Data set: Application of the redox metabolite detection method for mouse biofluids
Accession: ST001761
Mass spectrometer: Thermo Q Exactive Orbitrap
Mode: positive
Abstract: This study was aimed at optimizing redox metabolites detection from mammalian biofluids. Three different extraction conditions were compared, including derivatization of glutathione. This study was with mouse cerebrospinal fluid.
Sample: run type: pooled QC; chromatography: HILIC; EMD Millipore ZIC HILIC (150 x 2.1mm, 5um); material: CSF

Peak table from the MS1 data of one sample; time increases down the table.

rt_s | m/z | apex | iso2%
1156 | 211.096 | 1.8e4 | -
1156 | 124.076 | 1.6e4 | -
1156 | 166.046 | 1.5e4 | -
1156 | 698.252 | 1.3e4 | -
1158 | 262.912 | 3.0e4 | -
1158 | 280.935 | 2.4e4 | -
1158 | 428.842 | 2.4e4 | -
1158 | 188.941 | 2.3e4 | -
1158 | 251.046 | 2.1e4 | -
1158 | 133.065 | 1.9e4 | -
1158 | 504.836 | 1.8e4 | -
1158 | 386.875 | 1.8e4 | -
1158 | 149.096 | 1.7e4 | -
1159 | 280.923 | 3.0e4 | -
1159 | 129.127 | 2.7e4 | -
1159 | 406.861 | 2.1e4 | -
1159 | 235.154 | 1.6e4 | -
1159 | 163.029 | 1.6e4 | -
1161 | 177.112 | 2.8e4 | -
1161 | 362.871 | 1.8e4 | -
1161 | 163.039 | 1.4e4 | -
1162 | 372.874 | 2.5e4 | -
1162 | 83.060 | 1.5e4 | -
1164 | 494.814 | 2.9e4 | -
1164 | 534.811 | 2.8e4 | -
1164 | 348.877 | 2.7e4 | -
1164 | 136.076 | 2.4e4 | -
1164 | 280.911 | 2.3e4 | -
1164 | 750.731 | 2.3e4 | -
1164 | 116.071 | 2.0e4 | -
1164 | 193.158 | 1.5e4 | -
1165 | 556.796 | 2.5e4 | -
1165 | 502.812 | 2.2e4 | -
1165 | 162.953 | 1.9e4 | -
1165 | 284.221 | 1.6e4 | -
1165 | 172.116 | 1.4e4 | -
1167 | 137.025 | 2.5e4 | -
1167 | 182.009 | 1.8e4 | -
1167 | 455.844 | 1.8e4 | -
1168 | 568.782 | 2.3e4 | -
1168 | 782.734 | 1.9e4 | -
1170 | 200.172 | 2.2e4 | -
1170 | 382.878 | 2.1e4 | -
1171 | 707.809 | 3.3e4 | -
1171 | 758.720 | 2.9e4 | -
1171 | 157.086 | 2.7e4 | -
1171 | 495.826 | 2.6e4 | -
1171 | 822.739 | 2.5e4 | -
1173 | 676.769 | 3.3e4 | -
1173 | 615.795 | 2.8e4 | -
1173 | 342.885 | 2.6e4 | -
1173 | 736.737 | 2.4e4 | -
1173 | 118.123 | 2.2e4 | -
1174 | 485.828 | 2.9e4 | -
1174 | 443.837 | 2.7e4 | -
1174 | 910.718 | 2.5e4 | -
1174 | 107.085 | 1.7e4 | -
1174 | 117.102 | 1.5e4 | -
1176 | 549.802 | 3.1e4 | -
1176 | 833.783 | 3.0e4 | -
1176 | 802.782 | 2.9e4 | -
1176 | 751.772 | 2.5e4 | -
1176 | 679.768 | 2.2e4 | -
1176 | 199.133 | 1.9e4 | -
1177 | 381.877 | 3.3e4 | -
1177 | 508.826 | 3.1e4 | -
1177 | 743.744 | 2.6e4 | -
1177 | 657.777 | 2.3e4 | -
1177 | 425.286 | 2.3e4 | -
1177 | 834.717 | 2.2e4 | -
1177 | 221.074 | 2.1e4 | -
1177 | 224.185 | 2.0e4 | -
1177 | 886.764 | 2.0e4 | -
1179 | 774.742 | 3.1e4 | -
1179 | 727.819 | 2.9e4 | -
1179 | 780.800 | 2.2e4 | -
1179 | 132.102 | 2.2e4 | -
1179 | 630.776 | 2.1e4 | -
1179 | 185.092 | 1.9e4 | -
1180 | 718.801 | 2.9e4 | -
1180 | 870.700 | 2.4e4 | -
1180 | 195.138 | 2.3e4 | -
1180 | 241.154 | 2.0e4 | -
1180 | 557.245 | 2.0e4 | -
1182 | 477.843 | 3.0e4 | -
1182 | 771.781 | 2.4e4 | -
1182 | 954.679 | 2.4e4 | -
1182 | 116.016 | 2.0e4 | -
1183 | 848.714 | 3.1e4 | -
1183 | 539.846 | 3.0e4 | -
1183 | 656.776 | 3.0e4 | -
1183 | 844.772 | 2.9e4 | -
1183 | 183.138 | 2.6e4 | -
1183 | 668.779 | 2.5e4 | -
1183 | 685.827 | 2.4e4 | -
1183 | 601.846 | 2.2e4 | -
1183 | 827.724 | 2.1e4 | -
1183 | 950.736 | 1.7e4 | -
1185 | 634.818 | 3.3e4 | -
1185 | 570.808 | 3.3e4 | -
